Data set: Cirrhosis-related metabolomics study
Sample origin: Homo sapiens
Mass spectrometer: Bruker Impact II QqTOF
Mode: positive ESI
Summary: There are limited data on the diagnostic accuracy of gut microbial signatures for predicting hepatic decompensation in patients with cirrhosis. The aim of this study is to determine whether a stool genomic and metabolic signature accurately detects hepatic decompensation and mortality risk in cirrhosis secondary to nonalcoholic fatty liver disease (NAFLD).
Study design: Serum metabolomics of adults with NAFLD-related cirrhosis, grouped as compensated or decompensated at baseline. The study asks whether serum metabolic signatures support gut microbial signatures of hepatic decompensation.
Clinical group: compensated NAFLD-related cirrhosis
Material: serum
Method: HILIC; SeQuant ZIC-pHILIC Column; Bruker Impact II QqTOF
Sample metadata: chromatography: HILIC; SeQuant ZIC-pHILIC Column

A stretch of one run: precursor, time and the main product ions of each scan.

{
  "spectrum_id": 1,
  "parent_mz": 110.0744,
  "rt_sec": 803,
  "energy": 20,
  "peak_mz": [82.056,81.048,110.074,83.063],
  "RelativeIntensity": [1.00,0.80,0.73,0.72]
}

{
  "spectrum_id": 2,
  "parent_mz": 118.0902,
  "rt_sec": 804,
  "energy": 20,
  "peak_mz": [118.090],
  "RelativeIntensity": [1.00]
}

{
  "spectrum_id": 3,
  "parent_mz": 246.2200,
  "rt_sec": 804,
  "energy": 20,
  "peak_mz": [88.079,70.068,81.073],
  "RelativeIntensity": [1.00,0.78,0.69]
}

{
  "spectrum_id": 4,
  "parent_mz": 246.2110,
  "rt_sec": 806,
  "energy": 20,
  "peak_mz": [246.212,88.078,228.202],
  "RelativeIntensity": [1.00,0.36,0.33]
}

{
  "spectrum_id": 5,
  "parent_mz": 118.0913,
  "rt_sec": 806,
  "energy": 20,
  "peak_mz": [118.090],
  "RelativeIntensity": [1.00]
}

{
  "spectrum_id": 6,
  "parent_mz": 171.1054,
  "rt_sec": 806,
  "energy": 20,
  "peak_mz": [96.072,109.080,97.079,126.106,95.064,83.064],
  "RelativeIntensity": [1.00,0.37,0.27,0.21,0.21,0.10]
}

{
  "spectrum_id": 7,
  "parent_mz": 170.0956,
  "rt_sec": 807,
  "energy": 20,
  "peak_mz": [96.072,170.098,109.080,95.064,126.106,97.079,83.064],
  "RelativeIntensity": [1.00,0.45,0.27,0.22,0.22,0.18,0.10]
}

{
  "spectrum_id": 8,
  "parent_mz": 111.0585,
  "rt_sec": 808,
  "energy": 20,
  "peak_mz": [82.056,83.064,111.059],
  "RelativeIntensity": [1.00,0.70,0.50]
}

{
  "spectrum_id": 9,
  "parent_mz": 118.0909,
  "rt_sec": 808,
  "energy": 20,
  "peak_mz": [118.090],
  "RelativeIntensity": [1.00]
}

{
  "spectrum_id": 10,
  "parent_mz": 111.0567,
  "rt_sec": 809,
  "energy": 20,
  "peak_mz": [82.055,83.064],
  "RelativeIntensity": [1.00,0.86]
}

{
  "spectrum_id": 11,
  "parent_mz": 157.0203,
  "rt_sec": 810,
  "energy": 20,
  "peak_mz": [110.075,83.064,82.056,93.048,95.064,111.079,98.979,81.048],
  "RelativeIntensity": [1.00,0.24,0.10,0.10,0.09,0.06,0.04,0.03]
}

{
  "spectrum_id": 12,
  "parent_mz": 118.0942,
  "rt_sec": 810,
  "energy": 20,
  "peak_mz": [118.090],
  "RelativeIntensity": [1.00]
}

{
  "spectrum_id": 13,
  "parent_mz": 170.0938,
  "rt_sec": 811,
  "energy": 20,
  "peak_mz": [96.072,170.097,109.080,95.064,97.078,126.107,124.093],
  "RelativeIntensity": [1.00,0.59,0.31,0.25,0.17,0.15,0.10]
}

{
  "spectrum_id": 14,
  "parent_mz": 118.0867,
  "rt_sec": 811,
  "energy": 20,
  "peak_mz": [118.089],
  "RelativeIntensity": [1.00]
}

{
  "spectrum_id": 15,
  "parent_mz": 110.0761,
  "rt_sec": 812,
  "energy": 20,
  "peak_mz": [82.056,110.075,83.064,93.048,81.047],
  "RelativeIntensity": [1.00,0.88,0.78,0.58,0.54]
}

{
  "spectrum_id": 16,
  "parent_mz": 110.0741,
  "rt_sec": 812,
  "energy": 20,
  "peak_mz": [82.056,83.063,110.074],
  "RelativeIntensity": [1.00,0.70,0.67]
}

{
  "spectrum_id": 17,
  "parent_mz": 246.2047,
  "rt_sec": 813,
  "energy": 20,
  "peak_mz": [88.079],
  "RelativeIntensity": [1.00]
}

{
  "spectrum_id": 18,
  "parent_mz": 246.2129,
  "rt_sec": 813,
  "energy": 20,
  "peak_mz": [246.211,88.079,70.068],
  "RelativeIntensity": [1.00,0.24,0.17]
}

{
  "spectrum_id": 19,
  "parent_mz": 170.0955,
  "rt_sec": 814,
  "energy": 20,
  "peak_mz": [96.072,170.098,95.064,109.080,126.107],
  "RelativeIntensity": [1.00,0.64,0.52,0.52,0.35]
}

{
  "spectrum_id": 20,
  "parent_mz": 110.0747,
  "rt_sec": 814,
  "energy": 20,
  "peak_mz": [82.055,81.048],
  "RelativeIntensity": [1.00,0.74]
}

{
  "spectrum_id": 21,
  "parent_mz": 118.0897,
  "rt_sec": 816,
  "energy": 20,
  "peak_mz": [118.090],
  "RelativeIntensity": [1.00]
}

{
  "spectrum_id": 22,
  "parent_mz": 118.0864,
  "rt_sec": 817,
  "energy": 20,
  "peak_mz": [118.090],
  "RelativeIntensity": [1.00]
}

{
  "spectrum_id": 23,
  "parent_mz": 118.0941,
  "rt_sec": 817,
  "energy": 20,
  "peak_mz": [118.090],
  "RelativeIntensity": [1.00]
}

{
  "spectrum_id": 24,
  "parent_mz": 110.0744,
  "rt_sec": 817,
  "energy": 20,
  "peak_mz": [82.055,83.064],
  "RelativeIntensity": [1.00,0.62]
}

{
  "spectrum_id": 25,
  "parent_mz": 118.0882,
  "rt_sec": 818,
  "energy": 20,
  "peak_mz": [118.091],
  "RelativeIntensity": [1.00]
}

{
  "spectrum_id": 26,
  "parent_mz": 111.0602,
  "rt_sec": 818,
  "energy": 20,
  "peak_mz": [82.056],
  "RelativeIntensity": [1.00]
}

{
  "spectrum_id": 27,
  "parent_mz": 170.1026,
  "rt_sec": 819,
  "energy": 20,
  "peak_mz": [96.071,109.080,95.063,126.106,97.079],
  "RelativeIntensity": [1.00,0.27,0.25,0.22,0.19]
}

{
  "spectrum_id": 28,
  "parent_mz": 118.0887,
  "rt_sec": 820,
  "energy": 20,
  "peak_mz": [118.090],
  "RelativeIntensity": [1.00]
}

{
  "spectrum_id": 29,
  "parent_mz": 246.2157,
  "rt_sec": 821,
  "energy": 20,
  "peak_mz": [246.212,88.079],
  "RelativeIntensity": [1.00,0.27]
}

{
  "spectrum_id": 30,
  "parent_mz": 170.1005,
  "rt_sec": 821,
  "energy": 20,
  "peak_mz": [96.072,170.097,109.080,95.065,97.079,125.076],
  "RelativeIntensity": [1.00,0.61,0.40,0.39,0.20,0.18]
}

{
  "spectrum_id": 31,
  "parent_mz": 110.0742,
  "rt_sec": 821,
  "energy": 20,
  "peak_mz": [82.056,110.076,81.048],
  "RelativeIntensity": [1.00,0.78,0.70]
}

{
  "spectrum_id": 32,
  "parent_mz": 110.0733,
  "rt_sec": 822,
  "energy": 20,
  "peak_mz": [81.049,82.055],
  "RelativeIntensity": [1.00,0.94]
}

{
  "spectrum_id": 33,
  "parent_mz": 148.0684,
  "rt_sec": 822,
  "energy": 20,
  "peak_mz": [84.048],
  "RelativeIntensity": [1.00]
}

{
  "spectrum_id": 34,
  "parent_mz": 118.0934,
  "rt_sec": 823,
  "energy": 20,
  "peak_mz": [118.091],
  "RelativeIntensity": [1.00]
}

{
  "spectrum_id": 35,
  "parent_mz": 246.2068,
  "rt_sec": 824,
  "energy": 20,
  "peak_mz": [88.079],
  "RelativeIntensity": [1.00]
}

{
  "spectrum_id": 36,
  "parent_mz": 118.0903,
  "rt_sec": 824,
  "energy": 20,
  "peak_mz": [118.091],
  "RelativeIntensity": [1.00]
}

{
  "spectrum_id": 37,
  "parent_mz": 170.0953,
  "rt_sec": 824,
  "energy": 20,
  "peak_mz": [96.072,109.079,170.098,95.065],
  "RelativeIntensity": [1.00,0.38,0.36,0.18]
}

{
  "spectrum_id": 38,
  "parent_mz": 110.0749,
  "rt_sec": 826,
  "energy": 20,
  "peak_mz": [82.056,83.064],
  "RelativeIntensity": [1.00,0.95]
}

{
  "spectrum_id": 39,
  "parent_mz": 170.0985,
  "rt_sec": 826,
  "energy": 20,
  "peak_mz": [96.071,170.097,109.080,95.064,126.106,97.079],
  "RelativeIntensity": [1.00,0.54,0.40,0.29,0.19,0.18]
}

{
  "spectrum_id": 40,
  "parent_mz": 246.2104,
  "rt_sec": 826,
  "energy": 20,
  "peak_mz": [246.211,70.068,228.202],
  "RelativeIntensity": [1.00,0.21,0.19]
}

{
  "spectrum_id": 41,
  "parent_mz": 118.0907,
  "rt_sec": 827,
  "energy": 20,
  "peak_mz": [118.089],
  "RelativeIntensity": [1.00]
}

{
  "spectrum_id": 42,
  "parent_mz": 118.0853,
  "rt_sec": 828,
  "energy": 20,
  "peak_mz": [118.090],
  "RelativeIntensity": [1.00]
}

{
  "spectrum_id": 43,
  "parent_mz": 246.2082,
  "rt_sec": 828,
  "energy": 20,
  "peak_mz": [246.210],
  "RelativeIntensity": [1.00]
}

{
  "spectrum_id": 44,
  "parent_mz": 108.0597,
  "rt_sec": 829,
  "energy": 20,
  "peak_mz": [81.048],
  "RelativeIntensity": [1.00]
}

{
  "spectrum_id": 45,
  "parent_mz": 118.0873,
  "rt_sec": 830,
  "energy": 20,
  "peak_mz": [118.090],
  "RelativeIntensity": [1.00]
}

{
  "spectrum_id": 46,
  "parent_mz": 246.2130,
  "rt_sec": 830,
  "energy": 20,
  "peak_mz": [246.212,88.079,228.202],
  "RelativeIntensity": [1.00,0.17,0.16]
}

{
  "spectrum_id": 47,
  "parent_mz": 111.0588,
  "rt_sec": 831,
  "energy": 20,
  "peak_mz": [82.056,111.060],
  "RelativeIntensity": [1.00,0.91]
}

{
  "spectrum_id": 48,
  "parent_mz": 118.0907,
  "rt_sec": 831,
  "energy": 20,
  "peak_mz": [118.090],
  "RelativeIntensity": [1.00]
}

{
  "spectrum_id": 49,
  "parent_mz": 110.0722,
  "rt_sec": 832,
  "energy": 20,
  "peak_mz": [82.056],
  "RelativeIntensity": [1.00]
}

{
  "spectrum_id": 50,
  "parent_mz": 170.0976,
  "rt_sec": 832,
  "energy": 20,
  "peak_mz": [96.072,170.097,95.063,109.080,126.107,97.080,124.092],
  "RelativeIntensity": [1.00,0.54,0.36,0.35,0.30,0.23,0.22]
}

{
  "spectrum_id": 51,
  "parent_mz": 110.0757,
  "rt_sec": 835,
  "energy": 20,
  "peak_mz": [82.056,83.064],
  "RelativeIntensity": [1.00,0.99]
}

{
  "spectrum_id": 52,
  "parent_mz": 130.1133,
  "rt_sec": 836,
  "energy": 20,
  "peak_mz": [71.063],
  "RelativeIntensity": [1.00]
}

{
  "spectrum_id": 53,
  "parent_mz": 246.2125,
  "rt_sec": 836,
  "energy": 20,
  "peak_mz": [246.212,88.078,106.089],
  "RelativeIntensity": [1.00,0.43,0.25]
}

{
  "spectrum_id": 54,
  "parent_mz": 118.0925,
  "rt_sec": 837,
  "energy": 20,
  "peak_mz": [118.091],
  "RelativeIntensity": [1.00]
}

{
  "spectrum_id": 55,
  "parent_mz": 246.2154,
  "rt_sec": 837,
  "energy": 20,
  "peak_mz": [246.212,228.200],
  "RelativeIntensity": [1.00,0.29]
}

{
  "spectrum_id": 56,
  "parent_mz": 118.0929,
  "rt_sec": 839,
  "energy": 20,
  "peak_mz": [118.090],
  "RelativeIntensity": [1.00]
}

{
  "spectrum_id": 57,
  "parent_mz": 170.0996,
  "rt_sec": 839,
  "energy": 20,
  "peak_mz": [96.072,170.098,109.079],
  "RelativeIntensity": [1.00,0.75,0.34]
}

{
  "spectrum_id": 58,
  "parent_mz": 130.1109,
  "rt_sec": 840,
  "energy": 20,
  "peak_mz": [86.101],
  "RelativeIntensity": [1.00]
}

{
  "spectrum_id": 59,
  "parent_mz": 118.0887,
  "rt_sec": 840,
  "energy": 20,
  "peak_mz": [118.090],
  "RelativeIntensity": [1.00]
}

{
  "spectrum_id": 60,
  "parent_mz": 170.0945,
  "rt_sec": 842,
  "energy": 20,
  "peak_mz": [96.071,170.097],
  "RelativeIntensity": [1.00,0.65]
}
